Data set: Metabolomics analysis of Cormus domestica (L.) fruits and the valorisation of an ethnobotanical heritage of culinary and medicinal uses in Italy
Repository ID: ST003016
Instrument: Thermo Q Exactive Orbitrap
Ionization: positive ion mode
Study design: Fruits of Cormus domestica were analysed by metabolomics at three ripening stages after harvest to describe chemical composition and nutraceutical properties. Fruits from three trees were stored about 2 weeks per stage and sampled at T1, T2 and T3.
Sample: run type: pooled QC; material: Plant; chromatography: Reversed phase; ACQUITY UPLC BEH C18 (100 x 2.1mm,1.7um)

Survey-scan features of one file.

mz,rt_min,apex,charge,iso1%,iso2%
280.1023,0.50,2.6e6,-,-,-
216.0864,0.50,2.5e6,-,-,-
217.1180,0.50,2.5e6,-,-,-
227.0579,0.50,2.1e6,-,-,-
256.1286,0.50,2.1e6,-,-,-
233.1128,0.50,2.1e6,-,-,-
224.1123,0.50,2.1e6,-,-,-
277.1027,0.50,2.0e6,-,-,-
323.0970,0.50,1.8e6,-,-,-
173.0554,0.50,1.7e6,-,-,-
137.0594,0.50,1.6e6,-,-,-
150.0758,0.50,1.3e6,-,-,-
153.0754,0.50,4.6e6,-,-,-
82.0649,0.50,4.1e6,-,-,-
178.1223,0.50,4.0e6,-,-,-
189.0754,0.50,3.9e6,-,-,-
223.0807,0.50,3.7e6,-,-,-
123.0438,0.50,3.6e6,-,-,-
175.1075,0.50,3.0e6,-,-,-
219.1335,0.50,2.7e6,-,-,-
178.0706,0.50,2.7e6,-,-,-
235.0808,0.50,2.5e6,-,-,-
350.1440,0.50,2.3e6,-,-,-
84.0806,0.50,2.1e6,-,-,-
88.0391,0.50,2.0e6,-,-,-
168.0652,0.50,2.0e6,-,-,-
243.0261,0.50,1.9e6,-,-,-
343.1230,0.50,1.8e6,-,-,-
242.0734,0.50,1.5e6,-,-,-
337.1113,0.50,1.5e6,-,-,-
310.1492,0.50,1.4e6,-,-,-
231.0972,0.50,1.4e6,-,-,-
324.1286,0.50,1.4e6,-,-,-
149.0805,0.50,1.3e6,-,-,-
337.0752,0.50,1.3e6,-,-,-
175.0709,0.50,1.1e6,-,-,-
215.0311,0.50,1.1e6,-,-,-
73.0282,0.51,8.5e6,-,-,-
186.0757,0.51,6.8e6,-,-,-
281.0629,0.51,4.8e6,-,-,-
189.1229,0.51,4.7e6,-,-,-
234.0968,0.51,4.7e6,-,-,-
135.0649,0.51,4.0e6,-,-,-
105.0544,0.51,3.6e6,-,-,-
225.0752,0.51,3.1e6,-,-,-
171.0647,0.51,2.9e6,-,-,-
142.0860,0.51,2.8e6,-,-,-
225.0153,0.51,2.8e6,-,-,-
197.1015,0.51,2.6e6,-,-,-
195.0864,0.51,2.6e6,-,-,-
168.0877,0.51,2.5e6,-,-,-
75.0439,0.51,2.4e6,-,-,-
116.0421,0.51,2.4e6,-,-,-
125.0595,0.51,2.0e6,-,-,-
114.0547,0.51,1.9e6,-,-,-
179.0700,0.51,1.9e6,-,-,-
173.0445,0.51,1.9e6,-,-,-
121.0394,0.51,1.8e6,-,-,-
250.1280,0.51,1.7e6,-,-,-
239.1484,0.51,1.7e6,-,-,-
296.0973,0.51,1.5e6,-,-,-
264.1074,0.51,1.4e6,-,-,-
263.0869,0.51,1.4e6,-,-,-
192.0501,0.51,1.3e6,-,-,-
291.0473,0.51,1.2e6,-,-,-
121.0282,0.51,1.1e6,-,-,-
280.1387,0.51,8.6e6,-,-,-
91.0387,0.51,8.3e6,-,-,-
509.1469,0.51,7.2e6,1,31,-
200.1124,0.51,6.6e6,-,-,-
504.1916,0.51,6.4e6,-,-,-
228.1437,0.51,5.2e6,-,-,-
522.2022,0.51,4.2e6,-,-,-
243.0858,0.51,3.1e6,-,-,-
284.0985,0.51,3.0e6,-,-,-
195.0647,0.51,2.5e6,-,-,-
70.0367,0.51,2.4e6,-,-,-
460.2018,0.51,1.9e6,-,-,-
309.0940,0.51,1.7e6,-,-,-
388.1809,0.51,1.7e6,-,-,-
671.1988,0.51,1.7e6,-,-,-
238.0376,0.51,1.5e6,-,-,-
328.1207,0.51,1.4e6,-,-,-
303.1071,0.51,1.3e6,-,-,-
177.0754,0.52,9.6e6,-,-,-
527.1575,0.52,8.2e6,1,19,-
113.0595,0.52,8.0e6,-,-,-
385.1312,0.52,5.8e6,-,-,-
113.0343,0.52,5.6e6,-,-,-
220.1175,0.52,5.4e6,-,-,-
162.0757,0.52,4.9e6,-,-,-
300.1649,0.52,4.2e6,-,-,-
153.0543,0.52,3.7e6,-,-,-
274.0917,0.52,3.4e6,-,-,-
207.0859,0.52,3.2e6,-,-,-
112.9996,0.52,2.7e6,-,-,-
387.1468,0.52,2.7e6,-,-,-
202.0706,0.52,2.5e6,-,-,-
262.1282,0.52,2.5e6,-,-,-
191.0546,0.52,2.1e6,-,-,-
245.0763,0.52,2.0e6,-,-,-
291.0834,0.52,1.9e6,-,-,-
131.0101,0.52,1.8e6,-,-,-
195.0050,0.52,1.8e6,-,-,-
317.0839,0.52,1.6e6,-,-,-
312.1284,0.52,1.1e6,-,-,-
157.0493,0.52,7.4e6,-,-,-
139.0387,0.52,6.9e6,-,-,-
119.0701,0.52,5.6e6,-,-,-
72.0806,0.52,5.0e6,-,-,-
121.0645,0.52,3.4e6,-,-,-
173.0809,0.52,2.9e6,-,-,-
246.1444,0.52,2.0e6,-,-,-
155.0700,0.52,2.0e6,-,-,-
138.0911,0.52,1.7e6,-,-,-
123.0650,0.52,1.6e6,-,-,-
291.0686,0.52,1.4e6,-,-,-
244.0789,0.52,1.2e6,-,-,-
179.0547,0.53,9.8e6,-,-,-
175.0599,0.53,8.5e6,-,-,-
101.0231,0.53,8.4e6,-,-,-
164.0630,0.53,7.5e6,-,-,-
71.0490,0.53,4.5e6,-,-,-
212.1124,0.53,3.2e6,-,-,-
143.0700,0.53,3.1e6,-,-,-
319.0997,0.53,2.5e6,-,-,-
95.0489,0.53,1.5e6,-,-,-
707.2201,0.53,1.4e6,-,-,-
155.0337,0.53,1.4e6,-,-,-
253.0913,0.53,1.2e6,-,-,-
125.0231,0.53,6.6e6,-,-,-
275.0733,0.53,5.7e6,-,-,-
261.0943,0.53,5.2e6,-,-,-
290.0756,0.53,3.3e6,-,-,-
195.1224,0.53,3.2e6,-,-,-
131.0336,0.53,3.2e6,-,-,-
395.0790,0.53,3.1e6,-,-,-
151.0963,0.53,2.7e6,-,-,-
197.1281,0.53,2.4e6,-,-,-
71.0126,0.53,2.3e6,-,-,-
141.0179,0.53,2.2e6,-,-,-
251.1848,0.53,2.2e6,-,-,-
211.1438,0.53,2.1e6,-,-,-
395.1154,0.53,1.9e6,-,-,-
245.1281,0.53,1.9e6,-,-,-
228.0837,0.53,1.3e6,-,-,-
181.0703,0.53,1.2e6,-,-,-
282.0893,0.53,1.1e6,-,-,-
411.1468,0.54,2.6e6,-,-,-
349.1100,0.54,1.8e6,-,-,-
326.1805,0.54,1.6e6,-,-,-
200.0438,0.54,1.0e6,-,-,-
191.0911,0.55,2.7e6,-,-,-
119.0337,0.55,1.3e6,-,-,-
377.0052,0.55,1.3e6,-,-,-
426.0085,0.55,1.2e6,-,-,-
137.0806,0.55,3.6e6,-,-,-
187.0572,0.55,2.8e6,-,-,-
369.0113,0.55,1.3e6,-,-,-
321.0787,0.56,9.5e6,1,12,-
173.0416,0.56,1.4e6,-,-,-
117.0180,0.56,1.1e6,-,-,-
291.1952,0.56,1.0e6,-,-,-
335.0943,0.56,5.2e6,1,11,-
316.1234,0.56,2.6e6,-,-,-
172.9844,0.56,2.4e6,-,-,-
492.1915,0.56,1.7e6,-,-,-
256.1387,0.56,1.6e6,-,-,-
127.0439,0.56,1.6e6,-,-,-
117.0227,0.56,1.4e6,-,-,-
258.0493,0.56,1.0e6,-,-,-
497.1469,0.57,3.7e6,1,22,-
330.1390,0.57,2.9e6,-,-,-
409.1310,0.57,2.3e6,-,-,-
368.0031,0.57,1.9e6,-,-,-
177.0229,0.57,1.6e6,-,-,-
201.0365,0.57,1.5e6,-,-,-
345.0786,0.57,1.1e6,-,-,-
245.0628,0.57,6.3e6,-,-,-
219.0833,0.57,2.9e6,-,-,-
306.9969,0.57,1.7e6,-,-,-
221.0126,0.57,1.3e6,-,-,-
662.2127,0.57,1.2e6,-,-,-
113.0231,0.58,9.8e6,1,7,-
152.0550,0.58,6.1e6,-,-,-
321.9614,0.58,5.2e6,-,-,-
135.0285,0.58,5.1e6,-,-,-
305.0853,0.58,4.0e6,-,-,-
322.9696,0.58,3.0e6,-,-,-
154.0020,0.58,2.8e6,-,-,-
240.1437,0.58,2.6e6,-,-,-
240.1073,0.58,2.4e6,-,-,-
330.9633,0.58,1.6e6,-,-,-
152.0471,0.58,1.6e6,-,-,-
312.9666,0.58,1.5e6,-,-,-
324.9695,0.58,1.4e6,-,-,-
244.0336,0.58,1.4e6,-,-,-
277.9715,0.58,1.4e6,-,-,-
176.1278,0.58,1.4e6,-,-,-
170.0419,0.58,1.3e6,-,-,-
291.0193,0.58,1.2e6,-,-,-
340.1234,0.58,1.2e6,-,-,-
255.1628,0.58,1.2e6,-,-,-
446.9877,0.58,1.1e6,-,-,-
145.0556,0.58,1.1e6,-,-,-
107.0701,0.58,2.5e6,-,-,-
300.1286,0.58,1.4e6,-,-,-
293.0081,0.59,2.6e6,-,-,-
196.0813,0.59,1.3e6,-,-,-
238.1281,0.59,4.4e6,-,-,-
268.1387,0.59,2.3e6,-,-,-
270.1544,0.59,1.2e6,-,-,-
379.9666,0.59,1.0e6,-,-,-
127.0750,0.60,1.1e6,-,-,-
130.0972,0.61,1.6e6,-,-,-
218.9809,0.61,1.0e6,-,-,-
372.1131,0.62,1.1e6,-,-,-
176.9842,0.64,2.0e6,-,-,-
310.1129,0.64,1.2e6,-,-,-
189.0756,0.64,2.7e6,-,-,-
161.0120,0.65,1.4e6,-,-,-
152.0704,0.66,3.6e6,-,-,-
123.0472,0.66,3.6e6,-,-,-
234.0968,0.67,1.8e6,-,-,-
290.1232,0.67,1.0e6,-,-,-
250.0918,0.68,2.6e6,-,-,-
286.0918,0.68,2.2e6,-,-,-
455.0476,0.68,1.1e6,-,-,-
111.0075,0.68,7.0e6,-,-,-
169.0129,0.68,3.2e6,-,-,-
187.0235,0.68,1.3e6,-,-,-
176.0268,0.68,1.0e6,-,-,-
423.1104,0.69,3.5e6,1,20,-
247.1285,0.69,1.6e6,-,-,-
193.0340,0.70,9.6e6,1,8,-
157.0130,0.70,5.5e6,-,-,-
275.0734,0.70,4.8e6,-,-,-
238.0917,0.70,4.0e6,-,-,-
283.2629,0.70,2.7e6,-,-,-
212.0074,0.70,1.4e6,-,-,-
284.1701,0.70,1.1e6,-,-,-
241.1543,0.70,4.7e6,1,12,-
255.2315,0.70,3.5e6,-,-,-
229.0856,0.70,1.9e6,-,-,-
254.2475,0.70,1.8e6,-,-,-
174.1309,0.70,1.3e6,-,-,-
256.1288,0.70,1.2e6,-,-,-
407.0427,0.71,3.9e6,-,-,-
302.0867,0.71,1.7e6,-,-,-
437.9722,0.71,1.7e6,1,43,-
170.0809,0.71,9.6e6,1,9,-
319.0996,0.71,3.4e6,1,16,-
171.0286,0.71,2.1e6,-,-,-
314.1441,0.71,1.4e6,-,-,-
276.9864,0.71,1.1e6,-,-,-
268.0660,0.72,3.5e6,-,-,-
291.9509,0.72,1.5e6,-,-,-
140.0057,0.72,1.1e6,-,-,-
228.0838,0.73,1.0e6,-,-,-
338.1805,0.73,7.4e6,1,16,-
273.0213,0.73,4.3e6,-,-,-
173.0811,0.74,1.2e6,-,-,-
332.1336,0.74,1.1e6,-,-,-
210.0370,0.75,3.4e6,-,-,-
187.0078,0.75,1.0e6,-,-,-
188.0551,0.76,4.3e6,-,-,-
170.0445,0.76,2.9e6,-,-,-
157.0469,0.76,2.3e6,-,-,-
142.0497,0.76,1.5e6,-,-,-
139.0751,0.76,1.3e6,-,-,-
113.9635,0.77,1.1e6,-,-,-
219.0262,0.77,4.8e6,-,-,-
149.9526,0.77,2.2e6,-,-,-
288.9889,0.77,1.8e6,-,-,-
265.0228,0.77,1.7e6,-,-,-
280.9953,0.77,1.6e6,-,-,-
121.9660,0.77,1.6e6,-,-,-
158.9630,0.77,1.5e6,-,-,-
140.9522,0.77,1.4e6,-,-,-
287.9897,0.77,1.3e6,-,-,-
144.9820,0.77,1.1e6,-,-,-
200.0439,0.77,1.0e6,-,-,-
439.1781,0.78,2.6e6,1,21,-
261.0941,0.80,3.5e6,1,11,-
150.9686,0.83,1.8e6,-,-,-
153.0544,0.84,1.4e6,-,-,-
141.0180,0.84,1.1e6,-,-,-
120.9806,0.86,1.2e6,-,-,-
182.0810,0.87,7.8e6,-,-,-
180.1016,0.87,4.5e6,1,11,-
157.0832,0.87,1.5e6,-,-,-
136.0755,0.87,1.4e6,-,-,-
117.0908,0.88,1.2e6,-,-,-
172.9922,0.89,1.2e6,-,-,-
257.0628,0.89,1.1e6,-,-,-
152.0704,0.90,2.6e6,-,-,-
113.0595,0.92,9.0e6,-,-,-
166.0708,0.92,3.5e6,-,-,-
119.0188,0.92,1.0e6,-,-,-
171.0623,0.93,8.8e6,1,7,-
149.0443,0.93,3.1e6,-,-,-
149.0806,0.93,1.6e6,-,-,-
141.9584,0.94,3.0e6,-,-,-
149.9608,0.94,1.8e6,-,-,-
159.9689,0.94,1.4e6,-,-,-
172.9765,0.94,1.9e6,-,-,-
317.0840,0.95,1.7e6,1,13,-
301.0892,0.96,2.8e6,-,-,-
169.0129,0.96,1.5e6,-,-,-
283.0683,0.98,1.6e6,-,-,-
169.0619,0.99,1.8e6,-,-,-
281.0682,0.99,4.7e6,-,-,-
193.0004,0.99,1.5e6,-,-,-
251.1067,0.99,1.1e6,-,-,-
197.9945,1.00,2.7e6,-,-,-
110.0487,1.00,2.6e6,-,-,-
117.0563,1.00,1.0e6,-,-,-
265.0957,1.00,7.3e6,-,-,-
190.9999,1.01,7.1e6,-,-,-
198.9941,1.01,5.3e6,-,-,-
206.1020,1.01,3.2e6,1,10,-
200.9910,1.01,2.9e6,-,-,-
202.9897,1.01,2.0e6,-,-,-
200.0803,1.01,1.8e6,2,17,-
213.0880,1.01,1.5e6,-,-,-
208.0026,1.01,1.1e6,-,-,-
143.0337,1.01,4.2e6,-,-,-
155.0463,1.01,2.2e6,-,-,-
191.0912,1.01,1.9e6,-,-,-
203.0910,1.01,1.6e6,-,-,-
168.0878,1.01,1.4e6,-,-,-
171.0652,1.02,1.2e6,-,-,-
193.0382,1.02,2.5e6,-,-,-
249.1180,1.02,1.9e6,-,-,-
115.0388,1.03,8.9e6,-,-,-
207.0441,1.03,1.5e6,-,-,-
230.0713,1.03,1.5e6,-,-,-
315.1278,1.04,2.1e6,-,-,-
199.9928,1.04,1.2e6,-,-,-
284.0987,1.04,1.2e6,-,-,-
119.0540,1.04,4.2e6,-,-,-
235.0625,1.04,4.2e6,1,8,13
155.5843,1.04,1.7e6,-,-,-
271.0392,1.04,1.1e6,-,-,-
284.1337,1.05,1.4e6,-,-,-
205.1014,1.05,1.2e6,-,-,-
280.0602,1.06,4.4e6,-,-,-
234.0546,1.06,2.0e6,-,-,-
190.0284,1.06,1.9e6,-,-,-
257.0860,1.06,1.6e6,-,-,-
289.0622,1.06,1.6e6,-,-,-
159.0500,1.06,1.4e6,-,-,-
126.0617,1.06,1.2e6,-,-,-
222.0183,1.06,1.5e6,-,-,-
199.0442,1.06,1.2e6,-,-,-
115.0388,1.07,9.2e6,-,-,-
86.0963,1.08,9.9e6,1,6,-
115.0388,1.10,8.8e6,-,-,-
143.0337,1.11,4.1e6,-,-,-
293.1228,1.11,3.3e6,1,13,-
152.0704,1.12,2.8e6,-,-,-
331.0786,1.12,1.5e6,-,-,-
607.2204,1.13,2.2e6,1,34,-
234.1333,1.13,1.5e6,-,-,-
124.0756,1.15,1.3e6,-,-,-
294.1545,1.15,1.7e6,-,-,-
224.1125,1.16,3.4e6,-,-,-
252.1439,1.16,1.3e6,-,-,-
152.0704,1.17,3.9e6,-,-,-
280.9954,1.18,1.3e6,-,-,-
202.1071,1.28,2.1e6,-,-,-
320.1337,1.30,1.4e6,1,17,-
298.1858,1.30,1.8e6,1,14,-
253.1279,1.30,1.6e6,-,-,-
270.1545,1.30,1.4e6,-,-,-
196.1541,1.36,1.1e6,-,-,-
188.1279,1.36,1.1e6,-,-,-
113.0596,1.38,5.0e6,-,-,-
85.0647,1.38,2.0e6,-,-,-
153.0520,1.39,2.9e6,-,-,-
173.0780,1.39,2.6e6,-,-,-
271.2629,1.39,2.1e6,1,21,-
257.2472,1.39,1.9e6,-,-,-
206.0445,1.39,1.6e6,-,-,-
263.0759,1.41,1.1e6,-,-,-
233.0653,1.42,5.6e6,1,10,-
268.1025,1.43,7.0e6,1,11,-
215.0547,1.43,6.7e6,1,11,-
251.0759,1.43,1.4e6,-,-,-
325.0891,1.45,4.6e6,1,14,-
265.0229,1.49,1.6e6,-,-,-
139.0388,1.53,2.0e6,-,-,-
323.0734,1.53,1.2e6,-,-,-
172.9922,1.53,1.9e6,-,-,-
111.0231,1.54,1.3e6,-,-,-
231.0837,1.55,5.5e6,1,8,-
123.0996,1.55,5.4e6,1,5,-
120.9807,1.59,1.7e6,-,-,-
185.0781,1.61,2.7e6,1,8,-
87.0803,1.61,2.6e6,-,-,-
